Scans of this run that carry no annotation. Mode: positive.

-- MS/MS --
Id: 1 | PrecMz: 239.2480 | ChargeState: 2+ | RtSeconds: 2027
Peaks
61.3181:5
62.5375:7
74.5676:7
77.4915:8
89.0596:41
89.4330:7
94.5392:7
105.0708:6
116.9676:32
117.9709:11
129.5532:7
157.1699:109
196.0398:8
197.3250:7
207.4932:8
239.2476:1000
255.9324:7

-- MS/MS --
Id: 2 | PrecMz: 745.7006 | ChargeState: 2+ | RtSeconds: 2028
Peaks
60.0557:76
60.0808:94
105.0697:324
117.0699:101
122.0961:55
131.0852:135
145.1008:58
355.2990:133
384.3253:1000
385.3291:301
386.3408:300
387.3443:410
401.3525:560
402.3559:139
403.3683:72
404.3710:99
665.5980:130
668.6169:60

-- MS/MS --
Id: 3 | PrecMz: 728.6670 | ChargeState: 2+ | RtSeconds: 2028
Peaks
60.0807:41
105.0697:304
112.3758:42
117.0697:94
122.0957:52
131.0853:153
145.1015:69
169.5697:41
307.9554:47
355.2993:59
382.3860:54
384.3257:1000
386.3411:279
401.3515:440
561.0730:46
647.6314:89
665.5927:97
701.8058:43

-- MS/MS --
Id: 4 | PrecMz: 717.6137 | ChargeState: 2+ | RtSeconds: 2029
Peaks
105.0697:1000
117.0696:188
122.0963:196
131.0853:239
143.0853:96
355.2982:139
359.3145:98
372.3251:268
382.3106:242
384.3252:962
385.3296:285
386.3416:278
387.3445:354
399.3381:194
400.3199:146
401.3515:378
402.3544:106
417.3455:275

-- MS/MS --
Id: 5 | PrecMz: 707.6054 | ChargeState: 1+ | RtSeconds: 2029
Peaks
50.0439:19
65.0295:18
139.8501:23
410.9256:24
561.4855:25
707.6047:1000

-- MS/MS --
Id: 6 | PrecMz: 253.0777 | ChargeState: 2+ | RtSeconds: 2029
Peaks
69.0698:21
96.0809:93
108.9264:1000
116.9675:24
124.1120:34
126.9369:255
132.9627:323
150.9731:71
168.9838:700
193.0199:35
211.0314:105

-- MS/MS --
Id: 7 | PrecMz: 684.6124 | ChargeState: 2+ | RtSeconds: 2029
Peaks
100.1118:301
101.1153:114
105.0697:438
117.0698:237
131.0852:205
145.1007:81
355.2989:90
356.3029:98
381.3818:112
382.3888:352
383.3902:400
384.3250:583
384.3920:113
385.3287:1000
386.3397:182
401.3509:154
402.3546:263
648.6414:444

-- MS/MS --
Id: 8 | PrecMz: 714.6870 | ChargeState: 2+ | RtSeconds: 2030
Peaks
74.0961:26
91.9913:44
105.0697:467
106.0730:27
122.0961:70
131.0855:42
138.4766:23
145.1005:27
355.2978:26
358.3121:26
384.3233:105
385.3300:97
386.3410:1000
401.3500:48
402.3534:25
403.3672:202
414.3729:118
415.3765:146

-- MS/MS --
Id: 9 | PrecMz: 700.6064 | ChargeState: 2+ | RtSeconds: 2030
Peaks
105.0696:1000
117.0695:168
122.0963:169
131.0851:219
177.4589:105
245.0235:105
283.4503:112
382.3106:172
383.3130:205
384.3257:499
385.3277:375
386.3385:548
399.3361:131
400.3494:104
401.3542:266
402.3579:206
403.3629:134
564.8057:108

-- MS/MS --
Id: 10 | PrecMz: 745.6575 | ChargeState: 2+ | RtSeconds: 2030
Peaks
60.0809:111
105.0696:372
106.0731:70
117.0699:115
122.0960:92
131.0854:171
355.2990:137
356.3009:50
384.3252:1000
385.3282:385
386.3418:325
387.3445:462
401.3523:605
402.3570:177
403.3652:59
404.3716:108
665.6030:155
668.6121:77

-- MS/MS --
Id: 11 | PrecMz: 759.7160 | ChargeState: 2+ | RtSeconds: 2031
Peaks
59.0605:1000
74.0963:989
105.0697:177
106.0732:60
131.0859:56
173.8666:54
232.8226:51
243.1482:64
271.3945:52
355.3007:70
384.3253:204
385.3278:151
401.3556:65
402.3554:93
414.3717:210
415.3740:249
431.3985:94
465.0952:51

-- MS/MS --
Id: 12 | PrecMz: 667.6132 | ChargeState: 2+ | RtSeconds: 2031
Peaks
100.1119:611
101.1153:114
105.0698:817
117.0697:142
122.0965:108
131.0857:210
355.3005:85
365.3601:79
366.3678:99
367.3729:123
381.3831:169
382.3854:375
383.3936:388
384.3261:381
384.4014:365
385.4061:261
386.3411:1000
649.6504:521

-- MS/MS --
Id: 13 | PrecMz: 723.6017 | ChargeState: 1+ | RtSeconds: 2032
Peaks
59.0492:16
89.0841:8
179.2277:8
194.0067:11
340.7322:10
470.5511:9
522.2805:9
723.5992:1000

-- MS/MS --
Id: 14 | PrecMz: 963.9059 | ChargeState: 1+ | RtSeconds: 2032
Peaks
100.1120:371
102.9113:29
117.1385:47
134.0059:23
182.1952:29
211.2440:28
355.0815:26
364.3571:318
381.3832:1000
505.1943:33
506.5765:33
559.5905:32
645.6283:871
797.6268:29
904.7533:34

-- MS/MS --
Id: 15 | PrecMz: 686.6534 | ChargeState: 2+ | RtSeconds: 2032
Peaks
95.0856:32
105.0698:802
106.0731:158
117.0696:108
122.0963:91
131.0854:168
132.0886:46
145.1008:51
355.2996:66
356.3031:76
384.3252:401
385.3290:515
386.3410:890
387.3445:1000
401.3523:116
402.3540:178
403.3692:110
404.3701:150

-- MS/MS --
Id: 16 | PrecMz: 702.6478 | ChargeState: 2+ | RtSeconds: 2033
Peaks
105.0698:442
106.0729:67
117.0697:208
118.0731:49
122.0964:58
131.0853:262
132.0886:81
145.1008:101
355.2991:137
356.3029:147
358.3096:212
367.2973:48
375.3353:42
384.3253:809
385.3288:1000
401.3517:324
402.3552:480
666.6005:129

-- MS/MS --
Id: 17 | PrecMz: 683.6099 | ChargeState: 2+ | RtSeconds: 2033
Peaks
83.0856:47
100.1119:604
101.1152:202
105.0697:240
117.0699:129
117.1385:136
131.0853:166
145.1009:87
355.2981:118
364.3550:90
365.3603:224
366.3635:154
381.3834:390
382.3864:871
383.3896:618
384.3255:931
401.3520:290
647.6348:1000

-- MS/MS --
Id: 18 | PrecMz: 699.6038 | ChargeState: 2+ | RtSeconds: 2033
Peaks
105.0698:789
117.0696:198
122.0964:204
131.0855:302
159.1165:88
187.1472:86
195.1172:86
354.9338:79
355.2984:166
367.2990:108
382.3115:412
384.3258:1000
399.3380:380
400.3150:138
400.3588:171
401.3534:350
417.3473:211
695.7269:90

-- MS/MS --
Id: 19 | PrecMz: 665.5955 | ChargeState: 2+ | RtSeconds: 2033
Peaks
55.0544:25
83.0854:48
100.1119:890
117.1384:187
294.2786:24
364.3133:22
364.3564:216
366.3722:241
381.3834:1000
383.3989:945
384.3259:48
647.6434:564

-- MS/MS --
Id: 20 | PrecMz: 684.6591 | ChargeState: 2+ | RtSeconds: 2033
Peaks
100.1119:352
101.1155:101
105.0696:536
106.0730:109
117.0698:195
131.0852:262
145.1007:102
366.3632:121
381.3807:139
382.3855:386
383.3896:436
384.3252:661
384.3930:136
385.3282:1000
386.3391:190
401.3524:222
402.3556:299
648.6362:482

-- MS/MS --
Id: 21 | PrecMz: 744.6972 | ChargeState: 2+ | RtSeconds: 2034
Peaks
59.0604:116
60.0557:74
60.0809:147
91.9984:49
105.0697:469
117.0697:79
122.0965:113
131.0854:129
355.2981:94
382.3085:74
384.3252:763
386.3408:1000
399.3350:58
400.3597:55
401.3514:353
403.3669:238
417.3465:55
667.6100:78

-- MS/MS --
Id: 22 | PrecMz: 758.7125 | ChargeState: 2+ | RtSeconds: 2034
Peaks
58.0653:66
74.0963:1000
105.0699:245
117.0697:50
131.0858:57
242.9052:24
271.1947:25
272.2077:31
355.2983:87
384.3258:391
385.1950:28
386.3391:99
386.3847:31
401.3507:181
403.3612:34
414.3722:425
431.3966:135
531.9893:27

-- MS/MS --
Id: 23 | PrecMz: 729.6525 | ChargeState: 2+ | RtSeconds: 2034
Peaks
105.0698:485
117.0697:200
122.0963:75
131.0854:251
145.1010:115
355.2994:152
367.3012:57
383.3292:113
384.3256:1000
385.3287:241
386.3412:278
387.3416:54
401.3520:453
402.3548:120
412.3563:582
429.3837:252
666.5967:56
693.6298:59

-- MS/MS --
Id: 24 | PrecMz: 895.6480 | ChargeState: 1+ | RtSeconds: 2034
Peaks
116.9678:479
148.8098:31
195.0358:1000
228.7590:32
288.7089:32
355.2994:41
384.3282:61

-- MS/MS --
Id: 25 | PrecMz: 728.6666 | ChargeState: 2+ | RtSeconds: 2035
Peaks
91.9911:45
105.0697:375
117.0697:135
122.0960:51
131.0856:199
145.1004:84
159.1169:62
355.2993:154
367.3008:47
382.3865:62
383.3868:57
384.3255:1000
386.3401:280
401.3519:430
456.9953:48
461.4997:42
647.6393:45
665.5917:60

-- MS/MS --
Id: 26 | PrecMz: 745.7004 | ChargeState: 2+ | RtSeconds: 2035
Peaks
60.0556:60
60.0809:67
105.0698:412
117.0697:78
122.0959:114
131.0852:164
145.1008:76
355.2987:132
384.3252:1000
385.3292:293
386.3403:309
387.3437:420
401.3532:532
402.3562:150
403.3654:52
404.3716:97
665.5961:194
668.6187:61

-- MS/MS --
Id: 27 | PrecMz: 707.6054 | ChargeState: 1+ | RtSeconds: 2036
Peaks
82.0516:25
88.9655:26
331.8519:30
371.1054:31
386.2401:27
390.3956:28
707.6044:1000

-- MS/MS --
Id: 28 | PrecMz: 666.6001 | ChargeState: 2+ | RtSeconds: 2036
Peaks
55.0545:34
83.0853:47
100.1119:1000
101.1090:29
101.1152:155
117.1384:208
118.1418:23
364.3572:124
365.3593:164
366.3732:133
367.3754:189
381.3831:533
382.3863:702
383.3987:508
384.3254:34
384.4021:659
385.3280:44
648.6467:778

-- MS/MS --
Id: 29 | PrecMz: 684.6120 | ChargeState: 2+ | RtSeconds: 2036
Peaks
100.1119:454
101.1155:179
105.0699:571
117.0698:317
131.0859:210
145.1009:170
355.2996:122
356.3028:124
366.3630:149
381.3824:172
382.3865:534
383.3911:446
384.3245:812
384.3931:215
385.3289:1000
401.3511:200
402.3550:273
648.6384:697

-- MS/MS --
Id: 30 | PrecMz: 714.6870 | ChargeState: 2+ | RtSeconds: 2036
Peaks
58.0652:34
74.0964:23
105.0698:583
106.0735:40
117.0699:34
122.0962:49
131.0852:31
170.2859:22
218.5673:21
358.3116:31
384.3259:107
385.3290:63
386.3412:1000
387.3403:30
401.3545:39
403.3645:133
414.3730:145
415.3757:132

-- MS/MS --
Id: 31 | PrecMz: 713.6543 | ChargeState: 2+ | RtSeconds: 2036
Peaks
96.3729:45
105.0698:832
117.0699:143
122.0964:51
131.0853:137
145.1011:91
223.9028:51
299.2515:56
355.2980:58
384.3255:630
386.3425:278
387.3430:49
401.3502:130
412.3551:86
414.3719:1000
431.3999:123
611.9551:48
695.6432:83

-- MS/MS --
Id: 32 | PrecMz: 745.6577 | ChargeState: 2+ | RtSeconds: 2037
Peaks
59.0607:69
60.0558:66
91.9984:67
105.0698:394
117.0699:130
122.0963:96
131.0856:156
355.2991:147
384.3255:1000
385.3288:321
386.3413:342
387.3443:455
401.3528:580
402.3547:178
403.3658:121
404.3703:119
664.5739:60
665.5957:172

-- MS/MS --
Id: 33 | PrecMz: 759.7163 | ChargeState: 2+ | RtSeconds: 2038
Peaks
59.0605:1000
74.0963:903
75.0995:66
76.4143:58
105.0698:189
106.5520:62
145.1016:62
384.3260:206
385.3277:220
387.3450:76
401.3511:131
402.3551:120
414.3707:145
415.3766:284
415.4239:69
432.4041:90
706.0889:57
708.7722:58

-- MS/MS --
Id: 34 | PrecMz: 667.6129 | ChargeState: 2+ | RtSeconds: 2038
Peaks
100.1120:774
101.1154:243
105.0698:1000
117.0698:161
117.1384:99
131.0856:211
145.1015:103
355.2980:97
365.3592:102
367.3722:111
381.3839:160
382.3851:386
383.3947:443
384.3257:477
384.4010:393
385.4049:227
386.3416:976
649.6517:517

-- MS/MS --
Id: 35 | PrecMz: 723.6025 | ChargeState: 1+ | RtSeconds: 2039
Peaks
52.9801:7
59.0493:16
59.0605:8
203.0659:9
220.2562:9
235.9649:9
236.2765:11
271.7609:11
422.9283:9
723.5995:1000

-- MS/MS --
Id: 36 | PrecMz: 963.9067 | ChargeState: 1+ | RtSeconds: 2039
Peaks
100.1119:377
117.1386:40
289.1261:30
364.3559:286
373.9707:34
381.3831:1000
471.2015:31
618.9799:38
645.6282:932
778.5368:35
801.4291:37

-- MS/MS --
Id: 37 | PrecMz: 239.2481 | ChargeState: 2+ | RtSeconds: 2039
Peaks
66.1302:7
76.7402:6
89.0597:41
116.9679:23
117.9710:9
133.0856:9
139.5471:8
157.1699:101
181.1821:9
197.0407:15
204.1549:8
224.3673:8
239.2478:1000
250.8293:8

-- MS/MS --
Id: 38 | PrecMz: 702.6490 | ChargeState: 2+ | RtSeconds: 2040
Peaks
105.0698:381
106.0730:59
117.0697:177
118.0731:42
122.0962:52
131.0854:200
132.0889:58
145.1008:84
355.2979:118
356.3033:106
358.3105:171
368.3019:53
375.3372:47
384.3254:754
385.3288:1000
401.3518:369
402.3553:469
666.6013:149

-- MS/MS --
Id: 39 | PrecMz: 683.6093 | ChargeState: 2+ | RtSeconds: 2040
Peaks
83.0855:45
100.1120:613
101.1153:171
105.0697:258
117.0697:134
117.1385:145
131.0854:204
145.1012:95
355.2981:140
364.3560:108
365.3598:240
366.3638:160
381.3831:412
382.3867:877
383.3898:652
384.3253:861
401.3517:278
647.6343:1000

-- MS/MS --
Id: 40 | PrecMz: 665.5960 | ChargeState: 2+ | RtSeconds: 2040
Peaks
83.0855:51
91.9978:20
95.0857:25
100.1120:1000
105.0697:22
117.1384:214
364.3563:243
366.3720:226
381.3832:955
383.3990:946
384.3264:53
647.6440:605

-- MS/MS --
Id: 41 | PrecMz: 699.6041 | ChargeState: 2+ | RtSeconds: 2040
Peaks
104.2207:76
105.0698:719
117.0696:213
120.0803:73
122.0963:145
131.0855:332
145.1008:139
169.1012:89
355.3010:213
382.3096:443
384.3263:1000
399.3348:237
400.3136:99
400.3577:237
401.3522:471
417.3472:234
663.5854:119
677.5196:74

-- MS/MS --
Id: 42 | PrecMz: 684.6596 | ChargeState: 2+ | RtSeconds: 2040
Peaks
100.1119:336
101.1153:135
105.0699:443
106.0731:96
117.0697:170
131.0853:230
145.1008:97
356.3022:184
381.3825:93
382.3868:429
383.3893:345
384.3253:849
384.3921:217
385.3291:1000
386.3405:135
401.3508:191
402.3541:251
648.6380:573

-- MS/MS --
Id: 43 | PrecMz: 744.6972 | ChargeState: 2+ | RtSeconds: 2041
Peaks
59.0604:85
60.0557:89
60.0809:138
105.0697:476
117.0698:71
122.0961:89
131.0855:127
355.2978:97
367.2975:55
382.3101:87
384.3252:746
386.3411:1000
400.3573:58
401.3511:364
403.3687:231
417.3460:64
663.5779:61
667.6078:79

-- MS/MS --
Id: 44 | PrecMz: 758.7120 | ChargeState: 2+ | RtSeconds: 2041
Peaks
58.0652:76
74.0963:1000
105.0698:309
111.6167:33
117.0694:37
122.0965:53
131.0851:71
145.1023:31
355.2991:62
384.3252:515
386.3406:129
401.3528:204
403.3693:57
414.3723:557
431.3981:100
695.6438:60
756.6428:35
780.4717:40

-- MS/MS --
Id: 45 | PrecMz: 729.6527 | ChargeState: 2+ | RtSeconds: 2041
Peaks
105.0696:470
117.0699:228
122.0968:75
131.0855:285
145.1013:112
159.1171:77
187.1477:80
355.2989:122
383.3288:73
384.3258:1000
385.3293:288
386.3408:388
387.3447:75
401.3531:425
402.3558:146
403.3683:100
412.3561:636
429.3829:223

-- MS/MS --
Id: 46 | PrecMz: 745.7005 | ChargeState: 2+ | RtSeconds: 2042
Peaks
60.0557:60
60.0810:96
105.0699:466
106.0733:84
117.0698:133
122.0961:67
131.0855:151
145.1010:55
355.3004:174
384.3254:1000
385.3282:301
386.3412:342
387.3448:385
401.3525:512
402.3558:105
403.3658:85
404.3703:61
665.5916:190

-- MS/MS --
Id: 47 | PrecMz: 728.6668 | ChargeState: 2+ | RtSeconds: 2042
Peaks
96.5000:43
100.1121:43
105.0698:365
117.0699:115
122.0961:57
131.0855:203
164.2772:46
169.1010:50
314.1808:47
355.2998:123
367.2983:56
382.3867:59
384.3254:1000
386.3405:330
401.3514:552
403.3661:56
647.6296:64
665.5945:99

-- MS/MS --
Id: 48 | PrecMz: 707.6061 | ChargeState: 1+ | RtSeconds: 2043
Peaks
61.9944:26
235.2926:41
354.7321:35
355.1708:36
480.5829:38
492.5912:40
505.3088:37
578.5076:36
707.6047:1000

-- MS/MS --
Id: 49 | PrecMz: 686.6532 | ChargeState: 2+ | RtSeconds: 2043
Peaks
105.0697:858
106.0731:180
117.0698:116
122.0965:93
131.0854:158
132.0889:47
355.2990:66
356.3018:101
358.3089:40
384.3254:378
385.3287:504
386.3411:934
387.3445:1000
401.3519:123
402.3556:167
403.3678:130
404.3709:157
668.6152:49

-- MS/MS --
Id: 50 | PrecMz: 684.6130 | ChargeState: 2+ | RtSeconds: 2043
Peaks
100.1120:402
101.1151:129
105.0697:572
117.0696:315
131.0853:292
145.1012:100
355.2998:96
356.3020:147
381.3824:170
382.3867:448
383.3878:423
384.3261:619
384.3915:194
385.3289:1000
386.3409:166
401.3520:272
402.3548:290
648.6382:541

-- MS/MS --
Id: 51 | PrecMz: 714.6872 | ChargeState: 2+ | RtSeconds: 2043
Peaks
58.0653:33
105.0698:530
106.0732:29
122.0961:63
131.0855:26
358.3102:22
384.3268:97
385.3286:53
386.3410:1000
401.3505:51
403.3676:181
414.3708:93
415.3763:115

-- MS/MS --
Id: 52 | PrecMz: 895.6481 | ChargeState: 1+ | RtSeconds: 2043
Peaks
116.9678:420
134.9782:47
152.9891:42
195.0359:1000
249.0882:40
266.0016:39
381.2982:38
384.3236:68
503.2669:37
516.5139:37

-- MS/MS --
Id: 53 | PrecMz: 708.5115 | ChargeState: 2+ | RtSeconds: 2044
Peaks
52.4775:68
53.8027:61
54.8711:57
59.0492:77
102.1134:72
118.9056:72
138.7245:66
138.7369:68
195.7690:76
439.2016:275
482.9779:104
484.5318:95
495.2663:1000
551.3284:411
607.3867:316
656.7945:95
663.4522:111
676.3641:89

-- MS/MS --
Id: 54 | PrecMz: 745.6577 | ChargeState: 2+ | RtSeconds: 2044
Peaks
60.0809:110
105.0698:418
117.0695:130
131.0850:189
145.1002:73
355.3000:113
367.2998:52
383.3096:60
384.3256:1000
385.3294:273
386.3410:349
387.3448:329
401.3528:699
402.3560:158
403.3678:74
404.3700:80
665.5905:142
668.6138:59

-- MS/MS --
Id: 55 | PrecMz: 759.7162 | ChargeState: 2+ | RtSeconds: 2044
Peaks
59.0606:1000
63.1514:46
74.0963:740
75.0996:79
105.0698:204
131.0854:68
177.9622:50
184.6342:52
269.5465:47
271.7986:49
354.8455:57
384.3234:216
385.3309:229
387.3426:78
401.3545:123
402.3557:63
414.3718:164
415.3764:275

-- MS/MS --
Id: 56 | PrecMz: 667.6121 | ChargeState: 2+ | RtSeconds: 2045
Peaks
100.1120:771
101.1154:153
105.0697:792
117.0698:130
122.0962:73
131.0854:208
145.1015:91
355.3005:109
365.3599:75
366.3640:91
381.3813:161
382.3859:494
383.3929:417
384.3259:443
384.4009:409
385.4032:228
386.3410:1000
649.6522:461

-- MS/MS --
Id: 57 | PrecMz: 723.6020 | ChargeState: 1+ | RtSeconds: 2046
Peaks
59.0495:9
59.0605:8
177.7827:9
212.2645:10
223.0562:10
482.9629:9
723.5992:1000

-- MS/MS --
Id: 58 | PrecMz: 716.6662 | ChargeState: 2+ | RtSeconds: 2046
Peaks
101.0592:49
105.0697:520
106.0733:38
117.0696:115
122.0964:119
131.0855:90
145.1019:48
221.9457:35
355.2981:117
358.3097:148
372.3256:64
384.3255:677
386.3414:1000
387.3439:68
388.3496:51
401.3519:333
403.3676:228
667.6155:53

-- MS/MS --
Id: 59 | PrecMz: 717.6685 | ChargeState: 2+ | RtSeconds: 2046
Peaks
105.0698:980
117.0696:196
122.0962:195
131.0854:261
145.1012:105
355.2986:147
359.3123:86
372.3258:276
382.3095:198
384.3257:1000
385.3297:210
386.3414:315
387.3445:330
399.3355:186
400.3207:101
401.3518:334
402.3555:126
417.3476:276

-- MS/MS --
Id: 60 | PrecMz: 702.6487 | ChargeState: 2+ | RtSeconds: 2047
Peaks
105.0698:360
106.0731:56
117.0697:182
122.0963:57
131.0854:255
132.0890:58
145.1012:91
355.2995:124
356.3011:139
358.3102:193
367.2981:55
368.3030:49
375.3351:61
384.3255:773
385.3289:1000
401.3522:363
402.3557:406
666.5984:117

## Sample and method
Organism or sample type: Homo sapiens
Instrument: Thermo Q Exactive Orbitrap
Genotype: wild type
Material: lung cancer cells
Method: reversed phase C30, positive mode
Time: 24 hours
Strain: A549
Treatment: 13C3 serine tracer
Project: Compare lipid homeostasis in two distinct non-small cell lung cancer cell lines
Repository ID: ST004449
